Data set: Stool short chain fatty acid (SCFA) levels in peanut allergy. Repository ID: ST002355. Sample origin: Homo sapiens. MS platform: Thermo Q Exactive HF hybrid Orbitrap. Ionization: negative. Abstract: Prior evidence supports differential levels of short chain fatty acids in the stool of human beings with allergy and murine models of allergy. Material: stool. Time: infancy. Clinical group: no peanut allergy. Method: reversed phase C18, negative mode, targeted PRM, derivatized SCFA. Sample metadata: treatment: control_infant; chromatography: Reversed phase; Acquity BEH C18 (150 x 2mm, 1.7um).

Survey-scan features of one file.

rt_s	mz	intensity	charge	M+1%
373	233.0871	2.3e4	-	-
374	371.9012	2.9e4	-	-
374	337.1172	2.8e4	-	-
374	203.8685	2.2e4	-	-
374	210.0629	2.8e4	-	-
374	217.0920	2.8e4	-	-
374	335.1377	1.9e4	-	-
375	157.0246	2.3e4	-	-
375	259.0839	3.5e4	-	-
375	318.1321	3.4e4	-	-
375	251.1150	3.2e4	-	-
375	156.0770	3.0e4	-	-
375	267.0737	3.0e4	-	-
375	322.1162	3.0e4	-	-
375	225.0780	2.9e4	-	-
375	343.1274	2.8e4	-	-
375	230.0782	2.8e4	-	-
375	249.0895	2.8e4	-	-
375	196.0834	2.7e4	-	-
375	173.0655	2.6e4	-	-
375	215.0339	2.6e4	-	-
375	307.1060	2.4e4	-	-
375	174.0302	4.9e4	-	-
375	187.0812	2.8e4	-	-
375	202.1094	2.4e4	-	-
375	152.9245	2.2e4	-	-
375	236.1152	3.2e4	-	-
375	277.0944	2.6e4	-	-
375	195.9766	2.6e4	-	-
375	250.0843	2.5e4	-	-
375	281.1006	2.5e4	-	-
375	317.1369	2.5e4	-	-
375	327.1214	2.4e4	-	-
376	233.9535	4.8e4	-	-
376	255.0736	3.6e4	-	-
376	321.1318	3.4e4	-	-
376	260.0902	3.2e4	-	-
376	156.0308	3.2e4	-	-
376	333.1320	3.1e4	-	-
376	227.0573	3.0e4	-	-
376	255.1101	3.0e4	-	-
376	257.0895	2.8e4	-	-
376	206.0931	2.7e4	-	-
376	243.0736	2.6e4	-	-
376	174.0497	2.6e4	-	-
376	215.0769	2.5e4	-	-
376	251.0687	2.3e4	-	-
376	323.1110	2.2e4	-	-
376	232.1203	2.1e4	-	-
376	178.9483	3.5e4	-	-
377	228.0624	2.0e4	-	-
377	352.8539	3.2e4	-	-
377	199.0468	1.9e4	-	-
377	184.0511	2.2e4	-	-
377	156.0487	2.1e4	-	-
377	278.1260	1.9e4	-	-
378	180.9575	2.5e4	-	-
378	271.1315	2.1e4	-	-
379	254.0685	2.8e4	-	-
379	279.1213	2.6e4	-	-
379	232.9349	2.1e4	-	-
379	182.0928	2.6e4	-	-
379	193.0362	2.5e4	-	-
379	173.0655	2.2e4	-	-
379	288.0852	2.1e4	-	-
379	186.0436	1.9e4	-	-
379	295.1163	1.9e4	-	-
379	227.0574	1.8e4	-	-
380	264.1005	2.9e4	-	-
380	316.9480	2.5e4	-	-
380	185.0675	2.5e4	-	-
380	186.9289	2.0e4	-	-
380	236.9293	4.3e4	-	-
380	226.1096	2.0e4	-	-
380	184.0510	2.3e4	-	-
380	307.1061	2.2e4	-	-
380	235.9443	2.3e4	-	-
381	215.8681	2.2e4	-	-
381	221.9026	2.1e4	-	-
381	243.0736	2.4e4	-	-
381	236.9264	2.2e4	-	-
381	330.0960	2.1e4	-	-
381	229.0578	2.1e4	-	-
381	152.9245	2.0e4	-	-
381	170.9435	2.3e4	-	-
381	204.0411	2.1e4	-	-
382	187.0985	1.9e4	-	-
382	199.0388	2.7e4	-	-
382	251.0899	2.6e4	-	-
382	228.0625	2.3e4	-	-
382	277.0945	2.3e4	-	-
382	160.0144	2.2e4	-	-
382	311.1266	2.2e4	-	-
382	317.1368	2.1e4	-	-
382	235.0738	2.1e4	-	-
382	310.1163	2.1e4	-	-
382	233.1155	2.0e4	-	-
382	323.1111	1.8e4	-	-
382	307.1063	2.4e4	-	-
382	322.1060	2.4e4	-	-
382	202.1094	2.3e4	-	-
382	254.1160	2.2e4	-	-
382	169.0247	2.2e4	-	-
382	217.9616	2.1e4	-	-
382	294.0847	2.1e4	-	-
383	326.1010	2.9e4	-	-
383	215.0770	2.8e4	-	-
383	230.0783	2.8e4	-	-
383	320.1114	2.2e4	-	-
384	243.0736	2.2e4	-	-
384	174.0246	2.6e4	-	-
384	208.9339	2.5e4	-	-
385	358.1274	3.0e4	-	-
385	321.1319	2.7e4	-	-
385	187.0386	2.6e4	-	-
385	185.0675	2.4e4	-	-
385	329.1118	2.4e4	-	-
385	267.0736	2.3e4	-	-
385	198.0415	3.0e4	-	-
385	211.0469	3.0e4	-	-
385	150.0300	2.6e4	-	-
385	217.1092	2.4e4	-	-
385	327.1214	2.9e4	-	-
385	290.1261	2.7e4	-	-
385	251.1150	2.6e4	-	-
385	232.1202	2.4e4	-	-
385	205.1091	2.2e4	-	-
385	191.9308	2.1e4	-	-
386	236.9292	4.0e4	-	-
386	162.8926	2.2e4	-	-
386	257.0895	2.8e4	-	-
386	291.1107	2.6e4	-	-
386	278.1260	2.3e4	-	-
386	159.0556	2.3e4	-	-
387	151.0140	2.8e4	-	-
387	233.0870	2.7e4	-	-
387	233.1155	2.1e4	-	-
387	208.9339	2.8e4	-	-
387	152.9245	2.1e4	-	-
387	208.9327	2.0e4	-	-
388	196.0834	2.3e4	-	-
388	341.1120	2.5e4	-	-
388	309.1107	1.9e4	-	-
388	251.0899	3.0e4	-	-
388	193.0362	2.6e4	-	-
388	316.9480	2.2e4	-	-
388	254.1160	2.3e4	-	-
388	243.0736	2.2e4	-	-
389	187.0985	2.2e4	-	-
389	263.1043	2.0e4	-	-
389	187.9282	1.7e4	-	-
389	208.9341	2.5e4	-	-
390	294.0847	2.6e4	-	-
390	202.0829	2.6e4	-	-
390	182.0928	2.5e4	-	-
390	160.0145	2.6e4	-	-
390	168.9886	2.3e4	-	-
390	225.7956	2.0e4	-	-
390	238.9316	2.5e4	-	-
390	195.9766	2.5e4	-	-
390	152.0014	2.0e4	-	-
390	232.9349	2.0e4	-	-
390	241.0500	3.3e4	-	-
390	215.0338	3.0e4	-	-
390	303.0850	2.9e4	-	-
390	326.1010	2.8e4	-	-
390	311.1012	2.7e4	-	-
390	367.1276	2.7e4	-	-
390	311.1265	2.6e4	-	-
390	333.1319	2.5e4	-	-
390	335.1113	2.5e4	-	-
390	174.0246	2.5e4	-	-
390	334.1272	2.5e4	-	-
390	233.0871	2.4e4	-	-
391	231.0631	3.2e4	-	-
391	203.8686	2.8e4	-	-
391	180.9575	2.2e4	-	-
391	170.9435	2.9e4	-	-
391	186.9289	2.0e4	-	-
391	206.0931	2.7e4	-	-
391	281.0796	2.6e4	-	-
391	279.1214	2.6e4	-	-
391	217.1092	2.6e4	-	-
391	177.0663	2.4e4	-	-
392	277.0094	2.9e4	-	-
392	236.9264	2.1e4	-	-
392	290.1010	3.3e4	-	-
392	251.1150	2.9e4	-	-
392	290.1261	2.6e4	-	-
392	266.0788	3.0e4	-	-
392	178.0251	2.7e4	-	-
392	233.0871	2.3e4	-	-
392	335.1378	2.2e4	-	-
393	317.1369	2.2e4	-	-
393	232.1203	2.2e4	-	-
393	191.0763	2.1e4	-	-
393	162.8926	2.0e4	-	-
393	307.1063	2.9e4	-	-
393	251.0899	2.7e4	-	-
393	185.0676	2.7e4	-	-
